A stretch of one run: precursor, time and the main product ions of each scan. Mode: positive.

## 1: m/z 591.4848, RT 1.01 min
532.780 999
315.275 953
556.862 931
525.298 885
526.176 840
184.893 818
313.270 818
524.406 818
547.279 818

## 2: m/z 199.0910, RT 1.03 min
128.951 999
158.959 768
156.960 404
181.987 399
179.106 394
161.093 389
116.976 336
122.062 303
138.954 264
98.950 259
182.973 259
134.953 255
136.959 255
174.058 250

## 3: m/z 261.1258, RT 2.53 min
261.129 999
219.931 134
162.947 75
196.100 75
225.018 75
191.999 72
143.890 70
130.083 68
132.963 68
162.973 66
178.957 66
194.067 65
190.914 63
180.968 62

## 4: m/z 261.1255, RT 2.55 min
219.097 999
259.115 783
162.969 558
237.113 534
183.041 488
201.928 457
207.906 457
143.086 434
184.974 411
225.120 403
194.170 372
127.029 349
136.951 341
205.790 341

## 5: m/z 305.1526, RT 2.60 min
239.026 999
259.122 934
227.200 902
141.020 870
207.111 870
226.912 870
117.072 789
222.966 773
219.087 757
245.145 757
196.071 741
136.040 725
224.952 725
197.118 677

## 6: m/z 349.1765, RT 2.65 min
347.183 999
214.918 476
178.077 374
253.099 374
227.993 340
273.922 333
279.098 333
270.920 326
271.930 313
274.991 313
245.925 299
278.115 299
111.080 285
271.076 285

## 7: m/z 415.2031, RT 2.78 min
219.098 999
220.104 178
413.264 119
237.109 74
415.204 73
253.103 60
413.225 60
339.078 57
358.904 52
266.183 47
279.071 44
359.021 44
403.156 43
341.096 43

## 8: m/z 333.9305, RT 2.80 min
331.938 999
302.890 707
285.119 654
225.009 628
320.917 548
151.075 539
233.073 504
244.078 504
332.229 504
175.065 495
317.206 486
261.020 477
261.151 460
293.078 460

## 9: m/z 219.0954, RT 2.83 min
219.098 999
217.104 155
178.947 43
133.064 40
162.975 30
174.026 30
109.065 28
201.129 28
137.121 27
101.123 26
178.925 26
123.008 26
159.022 26
198.092 25

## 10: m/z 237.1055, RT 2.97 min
237.109 999
181.084 93
139.074 92
159.117 87
109.099 79
235.125 77
179.105 76
152.979 70
151.111 69
137.098 63
154.027 62
186.055 61
219.095 61
206.058 59

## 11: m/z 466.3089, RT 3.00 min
412.283 999
430.295 580
413.287 260
431.299 241
448.307 205
337.250 141
414.289 65
449.303 64
432.304 62
227.143 58
213.166 47
338.255 47
209.133 45
225.163 42

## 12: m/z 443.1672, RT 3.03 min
443.171 999
227.077 127
307.143 110
331.137 102
241.095 99
211.132 89
336.180 78
330.290 76
213.946 74
440.223 74
179.949 73
332.163 72
267.113 71
349.154 69

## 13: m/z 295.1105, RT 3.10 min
235.094 999
262.146 842
293.203 729
293.132 710
257.244 572
155.073 559
275.056 503
275.206 484
293.243 452
293.170 446
274.060 415
107.081 402
146.109 390
153.056 364

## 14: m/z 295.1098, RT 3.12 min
293.138 999
293.239 730
235.091 676
160.132 485
293.165 362
155.073 358
221.115 358
274.142 333
169.119 318
137.063 314
233.081 314
257.108 314
141.135 304
142.078 304

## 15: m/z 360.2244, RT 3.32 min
315.173 999
360.229 371
237.128 334
316.178 296
279.151 83
281.050 79
357.191 76
100.007 72
271.122 66
351.868 66
105.070 65
149.100 64
184.119 64
224.090 63

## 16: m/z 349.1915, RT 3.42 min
349.192 999
319.188 350
262.154 334
331.190 195
280.154 173
332.187 153
309.167 134
347.174 132
310.853 118
191.110 116
343.994 114
159.117 112
347.206 112
239.124 108

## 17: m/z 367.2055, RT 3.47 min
195.099 999
365.223 518
109.063 461
153.093 390
203.144 370
167.071 368
196.105 323
168.073 313
167.109 303
163.109 286
231.137 269
262.151 269
259.130 202
182.093 197

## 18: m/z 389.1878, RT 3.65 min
389.191 999
313.138 218
331.149 126
149.022 91
387.184 88
218.088 87
204.073 85
314.141 85
332.149 73
220.068 63
139.024 62
190.058 59
216.114 59
244.136 53

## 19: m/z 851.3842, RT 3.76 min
437.193 999
438.201 205
439.200 111
801.432 97
609.240 76
242.928 74
589.274 73
234.996 71
276.133 71
292.904 67
576.783 67
830.598 64
332.206 62
799.388 62

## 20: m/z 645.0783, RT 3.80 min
645.081 999
642.418 273
643.280 186
410.079 150
412.076 137
643.429 134
171.085 114
437.186 105
610.108 102
150.061 92
611.103 89
545.623 88
642.355 86
386.126 85

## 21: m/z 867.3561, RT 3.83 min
453.167 999
454.168 256
455.164 238
271.180 66
786.472 64
119.087 59
725.971 58
488.898 57
797.529 55
456.844 53
726.406 53
437.247 52
331.171 50
469.083 48

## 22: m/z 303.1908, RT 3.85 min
182.093 999
301.124 407
199.055 403
301.091 334
167.068 322
139.074 318
276.146 246
93.070 238
119.088 234
236.084 221
239.913 221
283.152 218
121.106 213
183.108 213

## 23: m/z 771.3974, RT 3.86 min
437.193 999
438.196 271
355.185 155
439.199 128
655.804 67
440.192 66
395.934 57
155.106 56
769.426 55
329.213 54
408.802 53
631.002 50
258.097 48
303.118 48

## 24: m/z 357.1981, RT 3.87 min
357.203 999
355.189 347
295.169 57
324.352 57
291.148 53
249.103 49
257.034 48
237.220 47
296.172 47
213.146 46
134.932 45
204.077 45
207.908 45
312.169 45

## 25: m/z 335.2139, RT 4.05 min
303.194 999
304.198 397
182.093 275
335.216 228
167.070 156
183.096 111
153.087 77
197.129 67
213.165 66
269.158 53
270.735 53
185.142 52
198.068 52
291.148 50

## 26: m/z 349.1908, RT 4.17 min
349.195 999
347.220 134
165.133 89
203.142 89
229.005 83
261.086 83
283.168 81
267.030 80
273.101 80
298.162 78
223.054 77
247.096 77
231.903 74
274.144 74

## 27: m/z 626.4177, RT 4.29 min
626.425 999
379.270 37
288.917 35
446.721 32
624.406 32
321.098 26
419.262 25
545.172 23
286.908 23
136.020 22
191.182 22
246.889 21
496.284 21
624.224 21

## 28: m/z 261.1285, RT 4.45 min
261.130 999
259.109 184
259.278 136
193.185 86
185.938 83
241.119 80
193.061 77
171.115 76
231.152 76
235.946 74
203.134 71
245.231 71
141.024 69
204.179 67

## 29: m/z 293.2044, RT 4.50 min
293.208 999
160.133 306
291.192 262
140.108 167
291.160 142
291.219 122
270.149 104
127.111 97
167.142 89
214.925 89
149.026 87
158.969 85
220.136 83
148.083 82

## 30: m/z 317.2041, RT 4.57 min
317.207 999
315.223 423
299.195 125
315.161 125
258.122 104
167.108 95
297.104 93
173.076 92
271.918 82
205.926 77
162.964 71
213.027 71
315.099 71
275.069 68

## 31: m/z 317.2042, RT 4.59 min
317.209 999
315.222 286
299.196 173
315.101 104
315.188 77
277.128 60
253.205 56
315.139 56
270.141 54
254.947 52
84.978 51
149.050 51
162.976 51
271.199 51

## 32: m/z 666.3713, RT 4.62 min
567.304 999
568.311 973
111.849 762
547.319 762
410.200 710
638.370 710
165.015 670
598.521 670
394.892 644
643.788 644
333.225 618
560.771 618
226.953 604
301.183 591

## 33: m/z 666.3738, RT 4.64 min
666.381 999
567.309 53
638.384 38
468.233 33
469.251 31
447.252 30
579.272 29
568.328 29
546.326 28
589.808 28
645.430 24
164.012 24
201.034 24
260.937 24

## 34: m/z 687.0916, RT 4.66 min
651.118 999
687.096 906
653.118 621
652.121 469
410.077 255
654.115 208
608.128 204
264.025 191
412.069 185
655.121 146
607.140 138
411.087 131
609.120 123
578.824 119

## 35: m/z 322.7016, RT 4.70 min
322.705 999
156.031 98
319.168 78
183.104 75
113.115 70
227.111 64
224.971 63
250.190 62
204.104 61
235.111 61
258.150 60
266.126 57
244.136 54
167.069 53

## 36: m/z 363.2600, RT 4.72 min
363.262 999
250.180 755
322.705 419
251.182 234
323.208 232
222.184 175
341.164 142
323.707 116
315.712 58
361.233 47
341.671 47
332.220 40
355.199 36
322.311 35

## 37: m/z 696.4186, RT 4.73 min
628.438 999
629.445 475
630.444 138
650.422 121
694.430 109
690.410 77
631.440 76
646.404 73
613.278 62
662.378 62
632.842 61
316.177 58
456.176 58
492.902 57

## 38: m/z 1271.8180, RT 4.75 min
666.383 999
667.387 299
665.352 174
668.390 98
628.435 69
629.448 27
669.398 22

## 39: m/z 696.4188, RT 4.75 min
628.440 999
629.443 477
630.448 176
648.406 103
632.452 95
696.412 93
650.421 92
628.573 80
692.853 78
613.865 74
644.405 74
239.145 70
537.352 66
633.939 65

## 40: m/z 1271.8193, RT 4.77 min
666.382 999
667.384 331
665.347 104
668.385 88
628.437 43
669.389 30

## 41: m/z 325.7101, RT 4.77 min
323.206 999
323.708 466
322.705 358
315.708 138
325.713 128
324.206 113
216.117 87
294.163 87
218.122 66
221.137 64
156.051 63
175.092 59
254.055 57
162.086 56

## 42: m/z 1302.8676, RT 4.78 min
628.442 999
696.426 486
629.443 367
630.447 230
697.427 161
648.396 108
666.386 86
650.410 85
693.407 80
705.088 78
628.592 74
628.343 64
645.414 62
647.485 57

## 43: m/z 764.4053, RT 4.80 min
628.437 999
629.437 345
460.228 104
631.475 95
701.380 88
591.201 84
628.567 79
697.311 77
309.166 76
645.405 74
661.359 74
444.116 70
623.836 70
712.392 70

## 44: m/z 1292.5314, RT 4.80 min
687.096 999
689.091 995
651.118 377
690.415 355
688.099 345
644.404 240
690.094 215
653.115 187
691.095 176
652.122 145
691.410 127
628.441 127
654.119 95
645.403 84

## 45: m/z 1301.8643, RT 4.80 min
628.439 999
629.445 586
696.430 532
697.423 219
644.408 206
645.419 184
691.084 175
691.413 164
653.128 143
630.440 130
646.414 114
692.418 110
695.389 89
693.091 88

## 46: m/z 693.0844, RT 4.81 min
628.438 999
644.405 627
691.094 501
690.096 370
653.117 316
645.410 316
690.407 302
654.119 277
689.092 277
691.417 197
629.443 189
412.076 143
264.027 134
652.127 119

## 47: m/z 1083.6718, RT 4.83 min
628.441 999
478.233 539
629.444 342
480.229 199
479.235 166
630.445 85
481.232 47

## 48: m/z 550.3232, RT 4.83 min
322.705 999
323.207 396
323.708 270
550.331 260
324.717 85
343.218 81
532.303 68
548.327 67
207.103 57
264.192 57
497.268 56
325.205 55
191.141 53
481.255 53

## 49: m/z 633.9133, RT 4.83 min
630.444 999
631.450 389
629.444 147
264.160 86
633.919 83
330.692 54
391.256 38
331.194 37
331.698 26
476.343 25
325.111 25
330.947 24
387.202 24
329.699 23

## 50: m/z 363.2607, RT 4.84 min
363.264 999
250.179 821
322.705 242
251.184 121
222.185 60
323.208 49
323.708 17

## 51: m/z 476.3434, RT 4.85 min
476.347 999
250.178 483
222.185 159
363.263 149
251.182 93
196.132 75
164.077 48
109.101 46
364.266 41
473.770 34
223.183 31
456.258 31
446.140 30
401.350 29

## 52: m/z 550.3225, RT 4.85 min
322.706 999
323.206 367
550.328 349
323.713 125
481.226 85
325.721 73
518.120 71
278.020 67
325.208 66
506.758 64
527.774 64
191.964 55
406.233 55
265.160 54

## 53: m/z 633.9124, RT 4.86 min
630.445 999
631.449 705
264.160 231
330.693 219
629.449 186
363.263 112
322.693 106
331.692 72
151.074 67
628.440 66
330.184 63
315.218 62
250.179 61
331.190 53

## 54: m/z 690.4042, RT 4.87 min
644.408 999
645.408 811
690.402 537
264.028 188
432.244 184
412.078 178
688.089 170
410.080 168
648.383 153
628.441 143
652.112 135
677.427 135
292.198 133
95.048 121

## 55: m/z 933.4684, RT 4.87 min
478.233 999
480.230 317
479.235 313
481.232 74

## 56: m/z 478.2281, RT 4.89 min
478.234 999
476.348 96
250.180 62
363.264 21
251.184 19
476.224 8
442.260 6
323.206 6
364.267 6
196.128 5

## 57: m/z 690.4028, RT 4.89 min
644.402 999
690.412 438
645.407 278
646.409 132
220.936 108
367.096 108
643.091 102
207.116 100
410.072 95
545.371 93
687.283 93
413.255 91
549.334 91
604.187 89

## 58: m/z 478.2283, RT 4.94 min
478.234 999
476.348 34
250.180 19
363.263 7
476.226 6

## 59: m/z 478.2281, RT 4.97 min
478.234 999
476.348 23
250.177 13
363.258 6

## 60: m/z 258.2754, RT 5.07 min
258.279 999
170.114 92
256.259 92
256.294 92
189.162 80
219.104 78
211.204 72
186.136 70
200.014 68
178.940 67
225.190 67
196.107 65
235.051 64
130.993 61

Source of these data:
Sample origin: Cyanobacteria
Instrument: maXis
Preparation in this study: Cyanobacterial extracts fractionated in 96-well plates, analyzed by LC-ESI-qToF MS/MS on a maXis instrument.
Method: LC-ESI-qToF MS/MS, maXis
Data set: Cyanobacteria
MassIVE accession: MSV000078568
